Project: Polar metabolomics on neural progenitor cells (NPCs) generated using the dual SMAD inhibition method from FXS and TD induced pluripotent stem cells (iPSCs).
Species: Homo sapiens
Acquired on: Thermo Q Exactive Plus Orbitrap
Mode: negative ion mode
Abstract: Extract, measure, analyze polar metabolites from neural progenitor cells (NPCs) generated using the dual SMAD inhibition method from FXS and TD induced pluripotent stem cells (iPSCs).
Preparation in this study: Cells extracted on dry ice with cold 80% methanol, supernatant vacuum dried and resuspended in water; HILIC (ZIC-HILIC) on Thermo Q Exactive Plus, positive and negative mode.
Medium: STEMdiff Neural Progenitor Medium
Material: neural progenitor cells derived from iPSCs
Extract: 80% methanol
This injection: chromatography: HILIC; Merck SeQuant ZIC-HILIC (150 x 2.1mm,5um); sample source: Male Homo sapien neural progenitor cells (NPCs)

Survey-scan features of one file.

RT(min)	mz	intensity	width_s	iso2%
9.23	138.030	7.1e5	13	-
9.23	108.055	7.0e5	20	-
9.23	158.046	6.7e5	10	-
9.23	184.062	6.6e5	13	-
9.23	139.050	6.5e5	33	-
9.23	140.045	6.4e5	13	-
9.23	214.073	6.3e5	13	-
9.23	201.078	6.2e5	13	-
9.23	210.078	6.1e5	13	-
9.23	228.089	6.1e5	7	-
9.23	174.066	6.1e5	10	-
9.23	160.062	6.1e5	11	-
9.23	213.089	5.7e5	11	-
9.23	178.061	5.6e5	11	-
9.23	225.089	5.5e5	7	-
9.23	161.082	5.5e5	11	-
9.23	200.093	5.3e5	13	-
9.23	165.077	5.2e5	9	-
9.23	193.072	5.2e5	10	-
9.23	104.024	5.2e5	9	-
9.23	205.072	5.1e5	13	-
9.23	185.082	5.0e5	13	-
9.23	137.046	5.0e5	11	-
9.23	151.061	4.9e5	10	-
9.23	162.077	4.8e5	11	-
9.23	179.057	4.8e5	11	-
9.23	159.030	4.7e5	10	-
9.23	203.093	4.7e5	13	-
9.23	196.062	4.6e5	9	-
9.23	164.082	4.5e5	36	-
9.23	204.088	4.5e5	13	-
9.23	135.066	4.5e5	13	-
9.23	177.041	4.4e5	11	-
9.23	119.060	4.4e5	13	-
9.23	115.014	4.4e5	14	-
9.23	151.050	4.4e5	27	-
9.23	174.078	4.3e5	11	-
9.23	97.003	4.3e5	7	-
9.23	176.046	4.2e5	10	-
9.23	76.003	4.1e5	28	-
